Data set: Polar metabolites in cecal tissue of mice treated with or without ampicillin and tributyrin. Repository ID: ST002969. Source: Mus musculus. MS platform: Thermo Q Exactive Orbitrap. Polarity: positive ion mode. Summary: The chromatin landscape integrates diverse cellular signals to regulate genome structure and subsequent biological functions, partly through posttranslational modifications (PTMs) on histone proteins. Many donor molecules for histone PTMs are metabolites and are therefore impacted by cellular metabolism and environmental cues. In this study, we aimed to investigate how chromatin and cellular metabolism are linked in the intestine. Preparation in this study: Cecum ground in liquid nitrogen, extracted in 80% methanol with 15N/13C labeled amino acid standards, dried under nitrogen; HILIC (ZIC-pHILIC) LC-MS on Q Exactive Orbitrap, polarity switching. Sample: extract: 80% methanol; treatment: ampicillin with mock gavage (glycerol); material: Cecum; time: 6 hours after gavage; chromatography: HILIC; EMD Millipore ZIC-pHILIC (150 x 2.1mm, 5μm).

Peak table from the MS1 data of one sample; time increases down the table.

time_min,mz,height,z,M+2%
15.64,109.028,7.3e4,-,-
15.64,519.193,4.0e5,1,-
15.64,476.161,2.7e5,1,-
15.64,608.239,1.4e5,1,-
15.64,643.224,1.1e5,1,-
15.64,462.145,1.0e5,-,-
15.67,384.115,6.2e5,1,-
15.67,157.061,3.6e5,-,-
15.67,158.045,2.6e5,-,-
15.67,62.060,2.1e5,-,-
15.67,245.061,1.6e5,-,-
15.67,129.066,1.6e5,-,-
15.67,219.134,1.1e5,-,-
15.67,346.134,9.5e4,-,-
15.67,228.050,7.6e4,-,-
15.67,738.245,9.6e4,1,22
15.67,594.170,9.1e4,-,-
15.70,176.055,8.3e5,-,-
15.70,220.082,2.9e5,-,-
15.70,155.107,1.0e5,-,-
15.70,135.042,9.1e4,-,-
15.70,242.077,6.9e4,-,-
15.70,541.174,3.7e5,1,-
15.70,557.148,2.1e5,1,-
15.70,442.192,1.1e5,-,-
15.70,508.179,1.0e5,1,-
15.70,511.096,7.7e4,-,-
15.73,232.140,5.2e5,1,-
15.73,260.155,1.4e5,-,-
15.73,187.108,7.9e4,-,-
15.76,289.150,2.0e5,1,-
15.76,275.052,1.7e5,-,-
15.76,261.145,1.4e5,-,-
15.76,328.125,1.3e5,-,-
15.76,204.134,1.1e5,-,-
15.76,304.150,8.4e4,-,-
15.76,195.088,7.9e4,-,-
15.76,143.118,7.7e4,-,-
15.76,360.076,6.9e4,-,-
15.76,454.149,4.5e5,1,3
15.76,536.219,3.7e5,1,8
15.76,448.204,1.2e5,-,-
15.76,455.075,9.3e4,-,-
15.76,492.156,7.1e4,1,-
15.79,306.058,1.8e5,-,-
15.79,247.129,1.8e5,-,-
15.79,280.103,1.7e5,-,-
15.79,247.092,1.7e5,-,-
15.79,234.077,1.5e5,-,-
15.79,214.099,1.0e5,-,-
15.79,281.103,7.3e4,-,-
15.79,705.185,3.3e5,1,12
15.79,439.156,1.8e5,1,-
15.82,332.156,8.6e5,1,-
15.82,275.135,5.6e5,1,-
15.82,272.088,3.3e5,1,-
15.82,249.108,1.8e5,-,-
15.82,201.111,1.4e5,-,-
15.82,303.130,1.3e5,-,-
15.82,268.152,7.6e4,-,-
15.83,684.256,5.9e5,1,9
15.85,98.984,6.2e5,-,-
15.85,282.099,2.7e5,-,-
15.85,195.003,1.7e5,-,-
15.85,140.011,1.5e5,-,-
15.85,302.063,1.4e5,-,-
15.85,199.017,1.4e5,-,-
15.85,132.065,1.3e5,-,-
15.85,190.047,1.1e5,-,-
15.85,256.165,8.3e4,-,-
15.85,256.082,7.1e4,-,-
15.86,582.062,1.2e5,-,-
15.86,682.090,7.6e4,1,-
15.88,315.080,5.6e5,1,-
15.88,249.054,3.3e5,1,-
15.88,305.145,3.0e5,-,-
15.88,250.051,1.6e5,-,-
15.88,70.065,1.1e5,-,-
15.88,284.053,9.0e4,-,-
15.88,188.055,8.1e4,-,-
15.88,391.171,7.8e4,-,-
15.88,288.119,7.5e4,-,-
15.89,497.057,1.2e5,1,-
15.91,104.107,4.2e5,-,-
15.91,227.575,1.3e5,-,-
15.91,331.054,1.0e5,-,-
15.92,519.179,1.2e5,1,-
15.95,333.140,9.9e4,-,-
15.95,114.055,9.5e4,-,-
15.95,450.019,1.3e5,1,-
15.95,600.225,1.3e5,-,-
15.95,752.073,1.1e5,1,-
15.95,465.993,7.0e4,-,-
15.98,185.128,6.1e5,2,-
15.98,369.250,5.7e5,1,-
15.98,176.067,1.5e5,-,-
15.98,240.142,1.1e5,-,-
15.98,342.070,1.1e5,-,-
15.98,381.150,9.5e4,-,-
15.98,855.066,1.4e5,1,-
